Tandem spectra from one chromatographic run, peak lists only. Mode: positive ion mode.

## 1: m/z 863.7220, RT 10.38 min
```text
- 226.9548/14
- 387.2709/8
- 520.5057/15
- 844.0331/8
- 859.5404/15
- 860.5342/18
- 861.5295/19
- 861.5697/16
- 861.6068/16
- 863.7150/100
```

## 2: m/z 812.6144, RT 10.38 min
```text
- 158.9608/20
- 171.1357/66
- 199.1688/33
- 200.1753/19
- 226.9473/18
- 227.2014/48
- 255.2298/60
- 809.5757/39
- 810.5808/46
- 812.6218/100
```

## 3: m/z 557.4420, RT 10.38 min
```text
- 125.1322/30
- 163.1523/29
- 263.2429/31
- 277.2332/27
- 339.1588/44
- 405.2849/29
- 545.8817/28
- 555.3779/46
- 555.4228/40
- 557.4341/100
```

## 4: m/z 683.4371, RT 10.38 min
```text
- 119.0324/10
- 226.9478/14
- 334.4142/10
- 511.8420/11
- 612.1412/10
- 649.8636/9
- 679.4894/11
- 679.5575/17
- 681.4379/12
- 683.4359/100
```

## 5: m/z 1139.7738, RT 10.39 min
```text
- 226.9538/12
- 227.1990/17
- 429.9132/13
- 455.1447/10
- 458.8762/10
- 566.8846/11
- 598.2849/11
- 808.7281/9
- 1135.7589/12
- 1139.7642/100
```

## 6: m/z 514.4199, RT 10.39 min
```text
- 158.8867/15
- 178.8126/15
- 207.1270/16
- 389.1061/15
- 394.1910/15
- 458.2581/16
- 511.3655/21
- 511.5571/15
- 512.6213/14
- 514.4148/100
```

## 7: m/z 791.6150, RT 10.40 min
```text
- 226.9480/5
- 252.8729/7
- 252.9128/5
- 282.2740/9
- 284.2147/5
- 468.7863/5
- 787.4610/7
- 789.3582/5
- 789.5953/6
- 791.6096/100
```

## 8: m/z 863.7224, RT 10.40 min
```text
- 199.9829/5
- 226.9515/8
- 256.9645/6
- 719.5176/5
- 859.5350/11
- 859.6110/7
- 860.5397/6
- 861.5332/7
- 861.7126/5
- 863.7146/100
```

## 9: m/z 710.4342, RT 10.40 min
```text
- 177.1134/9
- 289.1075/12
- 423.2048/10
- 676.4375/84
- 676.9387/100
- 677.4387/24
- 677.9410/14
- 696.5307/9
- 707.4473/12
- 707.4890/18
```

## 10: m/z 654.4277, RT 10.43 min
```text
- 226.9496/3
- 227.1975/11
- 228.2031/3
- 624.3840/3
- 651.2577/3
- 651.3981/3
- 651.5312/4
- 651.9446/13
- 652.4335/9
- 654.4221/100
```

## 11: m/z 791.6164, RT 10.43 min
```text
- 158.9607/10
- 226.9450/12
- 367.9651/8
- 430.9062/8
- 655.4307/9
- 727.4543/8
- 788.4763/7
- 789.5187/14
- 789.6595/14
- 791.6111/100
```

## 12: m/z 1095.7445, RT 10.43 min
```text
- 158.9655/11
- 226.9515/6
- 244.9182/6
- 354.8927/6
- 377.1541/6
- 566.8794/6
- 963.8546/6
- 1035.0640/6
- 1071.8842/6
- 1095.7374/100
```

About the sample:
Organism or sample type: Cyanobacteria
MS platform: maXis
Study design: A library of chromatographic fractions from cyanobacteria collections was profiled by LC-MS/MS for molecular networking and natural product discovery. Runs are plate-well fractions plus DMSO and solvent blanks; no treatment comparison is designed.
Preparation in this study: Cyanobacterial extracts fractionated in 96-well plates, analyzed by LC-ESI-qToF MS/MS on a maXis instrument.
Method: LC-ESI-qToF MS/MS, maXis
Data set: Cyanobacteria
